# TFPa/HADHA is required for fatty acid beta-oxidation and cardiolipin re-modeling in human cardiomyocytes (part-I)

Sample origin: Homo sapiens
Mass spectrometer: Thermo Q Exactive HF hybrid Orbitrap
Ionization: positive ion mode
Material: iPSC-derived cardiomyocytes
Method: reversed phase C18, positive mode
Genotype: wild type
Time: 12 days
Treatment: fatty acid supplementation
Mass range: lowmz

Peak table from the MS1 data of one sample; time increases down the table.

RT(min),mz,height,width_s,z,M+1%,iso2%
5.48,809.652,9.9e5,6,-,-,-
5.48,814.557,3.3e5,5,-,-,-
5.48,209.151,2.5e5,2,-,-,-
5.49,540.525,1.6e6,3,-,-,-
5.50,785.087,3.9e5,5,2,113,-
5.50,756.590,3.3e5,3,-,-,-
5.51,816.575,2.3e6,13,-,-,-
5.51,518.456,1.5e6,3,1,41,-
5.51,784.583,1.1e6,4,1,42,-
5.51,625.624,1.0e6,2,-,-,-
5.51,812.540,7.2e5,5,-,-,-
5.51,132.138,6.6e5,3,-,-,-
5.51,782.606,6.2e5,4,1,61,-
5.51,798.627,5.6e5,2,-,-,-
5.51,198.648,4.4e5,3,-,-,-
5.51,212.074,1.8e5,3,-,-,-
5.52,574.519,1.3e6,3,-,-,-
5.52,546.488,5.3e5,1,-,-,-
5.52,122.604,4.4e5,4,-,-,-
5.52,207.102,3.3e5,3,-,-,-
5.52,242.121,2.1e5,5,-,-,-
5.52,901.616,2.1e5,4,-,-,-
5.52,232.119,9.1e5,3,-,-,-
5.52,818.606,4.0e5,2,-,-,-
5.52,233.112,3.8e5,2,-,-,-
5.53,165.091,3.0e5,4,-,-,-
5.53,641.586,1.9e5,2,-,-,-
5.53,198.653,2.4e5,3,-,-,-
5.53,830.636,2.0e5,6,-,-,-
5.54,728.603,1.1e6,4,1,50,-
5.54,197.154,4.8e5,9,-,-,-
5.55,196.903,2.0e6,7,-,-,-
5.55,797.586,8.6e5,4,2,134,-
5.55,834.599,8.2e5,3,1,29,-
5.55,304.208,5.8e5,4,-,-,-
5.55,787.005,4.8e5,2,-,-,-
5.55,780.554,4.6e5,4,-,-,-
5.55,179.631,3.6e5,4,-,-,-
5.55,203.156,2.6e5,6,-,-,-
5.55,575.522,2.5e5,3,-,-,-
5.56,740.520,8.2e5,4,-,-,-
5.57,131.162,1.8e6,12,-,-,-
5.57,216.095,7.3e5,4,-,-,-
5.58,214.080,7.2e5,3,-,-,-
5.58,214.102,7.0e5,9,-,-,-
5.58,160.023,3.6e5,4,-,-,-
5.58,577.519,5.7e5,2,-,-,-
5.58,180.159,4.1e5,3,-,-,-
5.58,741.523,3.2e5,2,1,50,-
5.58,436.342,2.7e5,2,-,-,-
5.59,745.623,8.3e5,3,1,19,-
5.60,759.573,5.0e5,5,-,-,-
5.60,546.524,4.5e5,3,-,-,-
5.60,824.617,4.1e5,3,1,66,-
5.60,138.091,3.0e5,4,-,-,-
5.60,564.535,1.6e6,4,1,53,-
5.60,179.640,1.3e6,4,-,-,-
5.60,179.645,7.2e5,4,-,-,-
5.60,179.891,5.3e5,4,-,-,-
5.60,219.047,4.3e5,8,-,-,-
5.60,179.896,3.8e5,4,-,-,-
5.60,777.647,3.6e5,3,-,-,-
5.61,159.030,5.7e5,8,-,-,-
5.62,862.632,9.0e5,11,1,69,-
5.62,855.657,6.9e5,4,1,29,-
5.62,192.140,2.0e6,4,-,-,-
5.62,829.679,1.9e6,4,1,56,20
5.62,192.386,1.5e6,4,-,-,-
5.62,790.531,1.5e6,4,1,69,10
5.62,192.391,9.7e5,4,-,-,-
5.62,869.672,3.8e5,2,-,-,-
5.62,785.652,2.1e5,2,-,-,-
5.62,759.638,1.9e5,5,-,-,-
5.63,627.534,1.4e6,4,1,52,-
5.63,764.560,9.1e5,3,1,55,-
5.63,758.568,8.7e5,14,-,-,-
5.63,803.664,7.2e5,3,1,65,-
5.63,304.211,5.4e5,7,-,-,-
5.63,731.606,4.7e5,2,-,-,-
5.63,199.157,3.4e5,3,-,-,-
5.63,192.642,2.1e5,4,-,-,-
5.64,818.601,5.3e5,5,-,-,-
5.64,199.152,4.9e5,3,-,-,-
5.64,186.135,4.5e5,4,-,-,-
5.64,603.533,3.3e5,2,-,-,-
5.65,217.089,6.2e5,4,-,-,-
5.66,658.540,5.1e5,4,1,47,-
5.66,436.342,2.7e5,5,-,-,-
5.66,186.395,6.9e5,4,-,-,-
5.66,888.646,4.4e5,3,-,-,-
5.66,186.140,4.0e5,7,-,-,-
5.67,186.144,1.6e6,4,-,-,-
5.67,186.149,9.9e5,4,-,-,-
5.67,766.535,7.8e5,6,-,-,-
5.67,186.400,4.5e5,4,-,-,-
5.67,413.266,2.8e5,2,-,-,-
5.67,381.283,2.7e5,6,-,-,-
5.68,782.605,2.9e5,5,-,-,-
5.68,742.572,2.5e6,3,1,44,-
5.68,131.162,2.0e6,9,-,-,-
5.68,195.123,2.7e5,2,-,-,-
5.69,836.615,2.0e6,5,1,56,-
5.69,834.598,2.0e6,6,1,50,-
5.69,180.144,1.6e6,5,-,-,-
5.69,180.149,9.7e5,4,-,-,-
5.69,817.587,8.4e5,4,-,-,-
5.69,180.395,6.9e5,4,-,-,-
5.69,767.538,4.3e5,6,-,-,-
5.69,180.400,4.2e5,4,-,-,-
5.69,325.221,3.0e5,3,-,-,-
5.70,198.181,1.9e5,4,-,-,-
5.71,203.150,1.2e6,5,-,-,-
5.71,582.594,1.0e6,5,1,51,-
5.71,559.517,8.8e5,5,1,57,-
5.71,198.648,8.2e5,4,-,-,-
5.71,203.156,6.9e5,6,-,-,-
5.71,829.679,6.4e5,2,-,-,-
5.71,203.401,6.2e5,4,-,-,-
5.71,134.381,5.8e5,4,-,-,-
5.71,198.653,4.9e5,4,-,-,-
5.71,581.572,4.7e5,4,-,-,-
5.71,198.899,4.6e5,3,-,-,-
5.71,134.384,3.8e5,4,-,-,-
5.71,282.280,3.6e5,3,-,-,-
5.72,540.537,5.8e5,3,-,-,-
5.72,1074.062,3.6e5,3,1,51,-
5.72,198.904,2.0e5,4,-,-,-
5.72,188.136,1.4e6,4,-,-,-
5.72,610.624,5.5e5,5,-,-,-
5.72,203.407,4.4e5,5,-,-,-
5.72,512.314,3.5e5,2,-,-,-
5.74,188.141,8.3e5,4,-,-,-
5.74,515.412,6.8e5,5,-,-,-
5.74,188.387,6.4e5,4,-,-,-
5.74,756.569,5.5e5,3,-,-,-
5.74,188.392,4.0e5,4,-,-,-
5.74,611.539,3.5e5,4,-,-,-
5.75,186.648,2.2e6,4,2,12,-
5.75,186.653,1.5e6,3,-,-,-
5.75,186.899,1.1e6,3,-,-,-
5.75,186.904,6.4e5,3,-,-,-
5.75,304.211,6.1e5,3,-,-,-
5.75,808.622,5.0e5,2,-,-,-
5.75,192.648,3.6e5,2,-,-,-
5.75,192.653,2.1e5,4,-,-,-
5.76,800.616,4.7e5,10,1,40,-
5.77,212.074,3.2e5,10,-,-,-
5.78,214.101,6.4e5,7,-,-,-
5.78,180.159,3.6e5,8,-,-,-
5.78,187.057,3.3e5,9,-,-,-
5.79,124.087,3.6e5,8,-,-,-
5.79,152.047,3.0e5,8,-,-,-
5.80,131.162,2.1e6,10,-,-,-
5.80,324.217,1.5e6,9,-,-,-
5.80,634.540,1.1e6,4,1,43,7
5.80,800.557,1.0e6,4,1,47,23
5.80,864.572,4.4e5,5,1,58,-
5.80,492.405,4.1e5,9,1,26,-
5.80,381.283,3.7e5,3,-,-,-
5.80,639.496,3.7e5,3,-,-,-
5.80,861.617,3.5e5,3,-,-,-
5.80,125.107,3.3e5,9,-,-,-
5.80,447.347,2.1e5,11,-,-,-
5.80,283.274,2.1e5,9,-,-,-
5.81,302.144,3.1e5,3,-,-,-
5.81,350.254,2.7e5,6,-,-,-
5.81,247.167,1.9e5,3,-,-,-
5.81,639.640,1.0e6,4,-,-,-
5.81,792.590,5.9e5,6,1,52,-
5.81,847.689,4.9e5,4,1,63,-
5.81,139.123,3.6e5,8,-,-,-
5.81,199.157,3.4e5,3,-,-,-
5.81,188.055,3.1e5,6,-,-,-
5.81,199.403,2.8e5,4,-,-,-
5.81,170.096,2.4e5,6,-,-,-
5.81,798.539,2.1e5,3,-,-,-
5.82,707.491,1.2e6,3,-,-,-
5.82,698.510,7.6e5,4,1,42,-
5.82,756.582,7.3e5,4,-,-,-
5.82,732.589,6.7e5,5,1,41,-
5.82,737.547,6.7e5,4,-,-,-
5.82,199.152,5.7e5,4,-,-,-
5.82,777.560,5.5e5,3,-,-,-
5.82,710.519,5.2e5,3,-,-,-
5.82,436.342,4.9e5,8,1,20,-
5.82,413.266,4.2e5,6,1,23,-
5.82,590.491,2.5e5,3,1,42,-
5.82,338.342,1.9e5,5,-,-,-
5.82,138.131,1.8e5,4,-,-,-
5.82,170.117,1.7e5,7,-,-,-
5.83,301.141,1.7e6,7,-,-,-
5.83,685.435,1.5e6,4,1,49,-
5.83,1126.044,1.1e6,3,1,73,37
5.83,653.656,4.7e5,4,-,-,-
5.83,607.388,1.9e5,3,-,-,-
5.84,709.515,1.9e6,4,-,-,-
5.84,575.520,1.6e6,4,1,21,-
5.84,722.529,4.2e5,3,-,-,-
5.84,555.545,2.2e5,3,-,-,-
5.84,165.865,2.1e5,5,-,-,-
5.84,1104.061,2.0e5,2,-,-,-
5.84,848.504,1.9e5,2,-,-,-
5.85,736.543,1.4e6,4,-,-,-
5.85,540.535,1.1e6,4,1,32,-
5.85,596.572,9.5e5,4,1,36,-
5.85,640.643,5.6e5,4,-,-,-
5.85,187.062,5.2e5,9,-,-,-
5.85,746.506,4.0e5,2,-,-,-
5.85,808.623,3.6e5,5,1,45,-
5.85,165.860,3.1e5,5,-,-,-
5.85,187.636,2.8e5,4,-,-,-
5.85,687.443,2.1e5,3,-,-,-
5.85,808.583,2.0e5,6,-,-,-
5.85,738.549,1.9e5,4,-,-,-
5.85,265.144,1.8e5,6,-,-,-
5.85,187.641,1.8e5,2,-,-,-
5.86,338.233,2.0e5,7,-,-,-
5.86,552.634,2.0e5,3,-,-,-
5.87,860.615,1.1e6,3,1,48,-
5.87,367.267,6.7e5,11,-,-,-
5.87,792.551,5.6e5,4,1,45,-
5.87,393.290,4.4e5,3,-,-,-
5.87,200.074,4.1e5,16,-,-,-
5.87,304.211,2.9e5,5,-,-,-
5.87,325.220,2.9e5,9,-,-,-
5.87,789.648,2.3e5,3,-,-,-
5.87,279.177,2.0e5,6,-,-,-
5.88,236.167,8.0e5,14,-,-,-
5.88,214.101,7.8e5,3,-,-,-
5.88,160.023,4.7e5,2,-,-,-
5.88,214.074,4.2e5,8,-,-,-
5.88,142.004,2.1e5,2,-,-,-
5.88,210.058,1.9e5,9,-,-,-
5.88,478.389,1.3e6,16,1,38,-
5.88,732.554,4.5e5,3,1,50,-
5.88,228.105,3.3e5,11,-,-,-
5.88,462.298,3.2e5,4,-,-,-
5.88,804.589,2.5e5,3,-,-,-
5.89,758.605,1.3e6,4,-,-,-
5.89,678.543,1.1e6,3,1,35,-
5.89,209.654,9.7e5,3,-,-,-
5.89,189.906,9.6e5,4,-,-,-
5.89,175.632,9.2e5,3,-,-,-
5.89,611.539,7.7e5,4,-,-,-
5.89,781.620,6.9e5,5,-,-,-
5.89,175.637,5.6e5,3,-,-,-
5.89,561.524,5.5e5,3,1,21,-
5.89,209.905,5.4e5,2,-,-,-
5.89,209.660,5.4e5,3,-,-,-
5.89,189.911,5.1e5,5,-,-,-
5.89,781.587,4.7e5,8,-,-,-
5.89,175.883,3.9e5,3,-,-,-
5.89,190.157,3.7e5,3,-,-,-
5.89,608.525,3.5e5,3,1,39,-
5.89,866.652,3.3e5,4,-,-,-
5.89,203.151,3.2e5,3,-,-,-
5.89,872.674,3.2e5,3,-,-,-
5.89,209.911,3.2e5,2,-,-,-
5.89,788.659,3.2e5,3,-,-,-
5.89,740.558,3.1e5,3,-,-,-
5.89,192.639,2.6e5,2,-,-,-
5.89,175.888,2.1e5,3,-,-,-
5.90,219.047,4.4e5,13,-,-,-
5.91,864.647,1.6e6,6,1,63,-
5.91,188.142,1.5e6,5,-,-,-
5.91,188.387,1.2e6,5,-,-,-
5.91,188.392,7.1e5,4,-,-,-
5.91,484.282,4.3e5,4,-,-,-
5.91,188.638,2.6e5,4,-,-,-
5.91,190.162,1.9e5,5,-,-,-
5.93,732.590,5.8e5,4,-,-,-
5.94,190.646,2.2e6,4,-,-,-
5.94,552.554,1.0e6,5,-,-,-
5.94,820.619,4.2e5,4,-,-,-
5.94,767.576,3.6e5,4,-,-,-
5.94,121.028,2.7e5,5,-,-,-
5.94,182.137,2.1e5,4,-,-,-
5.95,190.652,1.4e6,4,2,12,-
5.95,190.897,1.0e6,4,-,-,-
5.95,214.101,7.2e5,6,-,-,-
5.95,190.903,6.5e5,4,-,-,-
5.95,652.671,3.0e5,1,-,-,-
5.95,191.148,2.0e5,4,-,-,-
5.96,800.555,7.0e5,3,-,-,-
5.96,750.542,6.8e5,4,-,-,-
5.96,660.555,3.3e5,4,-,-,-
5.96,806.638,2.4e5,3,-,-,-
5.96,338.232,2.2e5,4,-,-,-
5.97,214.080,7.0e5,5,-,-,-
5.97,233.112,4.2e5,2,-,-,-
5.97,773.589,3.3e5,3,2,101,-
5.97,639.659,2.1e5,4,-,-,-
5.98,191.070,6.9e5,6,-,-,-
5.98,799.640,5.4e5,3,-,-,-
5.98,801.559,3.0e5,3,-,-,-
5.98,751.545,3.0e5,4,-,-,-
5.98,706.565,2.3e5,3,-,-,-
5.99,833.650,2.1e6,3,1,48,12
5.99,798.093,4.1e5,2,-,-,-
5.99,787.100,3.9e5,2,-,-,-
5.99,202.914,3.8e5,4,-,-,-
5.99,807.634,3.7e5,3,-,-,-
5.99,187.057,3.1e5,2,-,-,-
5.99,202.919,2.1e5,4,-,-,-
5.99,203.165,1.8e5,3,-,-,-
6.00,135.084,6.0e5,19,-,-,-
6.00,216.095,5.4e5,6,-,-,-
6.00,788.750,7.2e5,5,-,-,-
6.00,734.604,3.7e5,6,-,-,-
6.01,832.652,3.6e5,3,-,-,-
6.02,868.554,3.4e5,4,-,-,-
6.02,878.583,3.2e5,7,-,-,-
6.02,184.073,1.2e6,4,-,-,-
6.02,756.579,4.1e5,7,-,-,-
6.02,125.000,3.2e5,3,-,-,-
6.03,818.591,2.4e6,5,1,48,18
6.03,800.108,1.8e6,4,2,60,-
6.03,197.407,1.8e6,5,-,-,-
6.03,811.100,1.2e6,5,1,16,-
6.03,780.591,1.0e6,4,-,-,-
6.03,845.610,6.8e5,5,-,-,-
6.03,788.213,1.8e5,6,-,-,-
6.05,826.569,6.1e5,6,-,-,-
6.05,844.608,1.6e6,4,-,-,-
6.05,638.655,1.6e6,4,1,50,-
6.05,817.642,1.1e6,6,-,-,-
6.05,766.573,1.0e6,5,1,52,-
6.05,652.672,5.9e5,4,-,-,-
6.05,826.632,5.9e5,4,-,-,-
6.05,558.510,4.3e5,4,-,-,-
6.05,199.143,3.8e5,4,-,-,-
6.05,840.572,3.4e5,7,-,-,-
6.05,759.573,3.3e5,5,-,-,-
6.07,773.579,4.7e5,4,-,-,-
6.07,790.559,3.0e5,7,-,-,-
6.07,199.148,1.9e5,3,-,-,-
6.08,823.602,2.3e5,4,-,-,-
6.08,822.598,2.3e5,3,-,-,-
6.08,192.639,1.8e5,3,-,-,-
6.09,792.551,1.6e6,4,1,40,-
6.09,818.565,1.4e6,3,1,58,-
6.09,864.648,1.3e6,4,1,51,19
6.09,203.654,3.5e5,5,-,-,-
6.09,573.533,2.5e5,3,-,-,-
6.09,760.623,2.2e5,4,-,-,-
6.09,744.590,1.8e5,2,-,-,-
6.10,836.614,1.8e6,5,1,54,-
6.10,214.101,6.2e5,5,-,-,-
6.10,663.454,5.6e5,21,-,-,-
6.10,135.084,4.4e5,2,-,-,-
6.10,814.538,3.4e5,5,1,59,-
6.10,840.548,2.6e5,2,-,-,-
6.10,1072.306,2.1e5,2,1,60,83
6.11,820.622,5.3e5,4,1,56,-
6.11,313.274,3.0e5,5,-,-,-
6.11,317.115,2.4e5,6,-,-,-
6.11,617.514,2.2e5,4,1,64,-
6.12,304.215,1.8e5,7,-,-,-
6.12,301.216,1.8e5,4,-,-,-
6.13,156.113,1.6e6,47,-,-,-
6.13,662.568,6.7e5,7,1,42,-
6.13,655.470,3.8e5,3,1,45,-
6.13,718.635,3.1e5,3,1,65,-
6.13,704.618,2.9e5,4,-,-,-
6.13,323.197,2.5e5,7,-,-,-
6.13,837.684,2.2e5,5,-,-,-
6.13,279.145,2.0e5,15,-,-,-
6.14,742.536,1.9e6,4,1,42,13
6.14,686.572,5.8e5,4,-,-,-
6.14,764.517,5.5e5,4,-,-,-
6.14,524.540,4.0e5,4,-,-,-
6.14,776.616,3.1e5,4,1,50,-
6.14,750.558,2.9e5,6,-,-,-
6.14,525.544,2.3e5,3,-,-,-
6.14,579.535,2.0e5,3,-,-,-
6.14,692.529,1.8e5,4,-,-,-
6.14,696.650,1.9e5,4,1,35,-
6.15,135.084,4.9e5,4,-,-,-
6.15,684.203,2.6e5,4,1,66,58
6.15,130.164,1.9e5,5,-,-,-
6.16,568.557,1.5e6,4,-,-,-
6.16,761.653,1.4e6,5,1,49,-
6.16,778.574,1.4e6,4,1,37,-
6.16,610.588,1.2e6,4,1,34,4
6.16,236.168,9.6e5,27,-,-,-
6.16,589.481,5.9e5,6,-,-,-
6.16,667.671,5.9e5,4,1,59,-
6.16,846.634,4.3e5,3,1,33,-
6.16,688.587,3.4e5,4,-,-,-
6.16,691.526,3.3e5,4,-,-,-
6.16,414.270,3.0e5,6,-,-,-
6.16,800.557,2.8e5,3,1,54,-
6.16,890.663,2.4e5,5,1,53,-
6.16,866.684,2.0e5,2,-,-,-
6.16,639.639,1.9e5,2,-,-,-
6.16,435.322,1.9e5,5,-,-,-
6.16,665.512,1.8e6,4,1,54,-
6.16,653.655,1.3e6,4,1,40,-
6.16,1154.076,9.2e5,4,1,74,33
6.16,604.507,2.2e5,4,-,-,-
